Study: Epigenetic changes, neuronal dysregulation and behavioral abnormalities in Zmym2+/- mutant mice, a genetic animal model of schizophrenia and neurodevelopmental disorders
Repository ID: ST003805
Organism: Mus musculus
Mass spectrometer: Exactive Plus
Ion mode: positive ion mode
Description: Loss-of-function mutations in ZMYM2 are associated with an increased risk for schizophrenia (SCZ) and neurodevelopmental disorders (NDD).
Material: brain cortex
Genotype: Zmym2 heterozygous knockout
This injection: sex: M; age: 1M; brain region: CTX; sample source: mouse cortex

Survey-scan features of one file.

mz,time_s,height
383.316,523,8.7e4
891.640,523,1.6e5
439.414,523,1.4e5
288.298,523,1.1e5
637.304,523,9.8e4
771.514,523,5.7e5
777.548,523,3.7e5
806.491,523,2.7e5
759.644,523,2.0e5
922.554,523,2.0e5
245.132,523,1.1e5
422.326,523,8.2e4
299.258,523,7.2e4
784.510,524,5.5e5
237.075,524,3.5e5
450.357,524,3.4e5
768.595,524,3.3e5
870.541,524,3.2e5
819.572,524,2.9e5
568.577,524,2.7e5
774.607,524,1.9e5
904.586,524,1.9e5
534.524,524,1.8e5
711.537,524,1.8e5
304.284,524,1.7e5
368.425,524,1.5e5
376.342,524,1.3e5
547.399,524,1.3e5
269.247,524,1.3e5
252.045,524,1.2e5
552.535,524,3.5e5
770.613,524,2.7e5
792.591,524,2.2e5
449.154,524,1.7e5
746.608,524,1.6e5
582.509,524,1.6e5
358.368,524,1.4e5
862.533,524,6.9e5
553.538,524,2.1e5
770.509,524,1.3e5
548.504,524,1.1e5
587.467,524,8.5e4
915.542,524,2.2e5
285.242,524,1.3e5
582.473,524,1.3e5
385.234,524,1.3e5
239.148,525,7.9e4
770.562,525,3.6e5
774.530,525,3.1e5
818.525,525,2.9e5
242.541,527,4.1e5
241.587,527,3.8e5
242.534,527,6.9e5
812.600,527,3.5e5
674.511,528,6.3e5
331.284,529,3.5e5
720.552,530,4.0e5
764.523,530,3.6e5
564.534,530,2.5e5
538.538,531,4.2e5
558.509,531,4.3e5
245.379,531,2.1e5
706.572,532,3.0e5
716.561,532,3.3e5
551.503,532,3.1e5
404.236,532,1.8e5
753.550,532,5.7e5
674.510,532,2.9e5
371.315,532,2.4e5
313.273,533,4.4e5
392.287,533,3.4e5
773.526,533,5.0e5
759.071,533,6.1e5
816.573,535,5.1e5
761.144,535,3.1e5
780.558,536,6.2e5
731.571,536,3.2e5
850.555,536,5.8e5
624.627,536,5.7e5
745.591,536,3.7e5
740.518,537,6.5e5
577.517,537,3.4e5
747.512,537,6.1e5
746.570,537,5.0e5
851.555,537,4.3e5
551.550,538,3.4e5
757.553,538,3.1e5
741.525,538,2.8e5
624.603,538,4.5e5
728.547,538,3.7e5
859.527,538,3.5e5
604.506,539,6.1e5
790.536,539,5.0e5
753.589,539,5.1e5
887.565,539,3.0e5
732.554,539,2.5e5
793.591,539,2.3e5
264.268,539,2.2e5
839.559,539,7.4e5
807.572,539,3.5e5
759.572,539,3.1e5
884.616,539,2.7e5
842.568,539,2.2e5
758.623,540,5.9e5
577.519,540,2.8e5
605.509,540,2.1e5
612.182,540,4.8e5
778.564,540,4.5e5
822.600,540,3.6e5
331.284,541,2.1e5
777.646,541,6.4e5
220.174,541,1.3e5
584.524,541,4.2e5
330.336,541,2.2e5
284.295,541,1.8e5
798.598,541,3.3e5
343.295,541,2.1e5
858.589,542,5.5e5
304.284,542,2.0e5
447.347,542,1.5e5
754.619,542,6.7e5
830.504,542,4.7e5
861.617,542,4.5e5
364.256,542,2.0e5
652.518,542,2.9e5
806.568,542,6.3e5
892.653,542,4.7e5
341.305,542,2.4e5
747.563,543,4.4e5
369.351,543,2.0e5
772.524,544,7.1e5
537.535,544,3.9e5
343.295,544,2.1e5
603.532,544,3.1e5
404.236,544,2.8e5
746.624,545,5.1e5
798.540,545,1.9e5
420.332,545,5.8e5
820.584,545,4.7e5
433.331,545,1.4e5
742.572,545,5.7e5
678.539,545,2.2e5
252.046,546,2.0e5
740.557,546,2.0e5
339.345,546,1.9e5
568.566,546,6.9e5
821.589,546,6.3e5
764.551,546,3.4e5
424.777,546,3.3e5
735.659,546,2.8e5
808.548,547,2.4e5
869.654,547,4.1e5
822.594,547,4.1e5
788.027,547,3.7e5
449.154,547,2.6e5
868.652,548,5.5e5
848.556,548,4.7e5
574.556,548,3.0e5
341.305,548,2.3e5
359.315,548,2.0e5
302.269,548,1.7e5
800.622,548,3.5e5
820.545,548,3.2e5
728.603,548,2.7e5
617.513,548,2.6e5
714.543,548,2.6e5
425.279,548,2.5e5
447.346,548,1.5e5
600.519,548,6.9e5
441.297,548,3.1e5
805.581,548,2.4e5
818.604,548,1.8e5
238.067,548,1.7e5
383.315,548,1.5e5
818.567,549,6.9e5
806.503,549,4.6e5
812.061,549,2.9e5
758.570,549,1.9e5
822.554,549,1.6e5
610.540,549,6.7e5
767.538,549,2.1e5
245.132,549,1.3e5
812.522,549,6.0e5
313.273,549,5.0e5
648.555,549,3.6e5
655.469,549,2.2e5
588.532,549,1.8e5
656.473,549,1.6e5
512.431,549,1.5e5
850.558,549,1.5e5
348.311,549,1.2e5
732.554,549,6.7e5
816.546,549,5.4e5
654.331,549,2.6e5
807.507,549,2.5e5
339.345,549,1.9e5
833.083,549,1.8e5
809.049,549,1.6e5
484.399,549,1.4e5
272.294,549,1.2e5
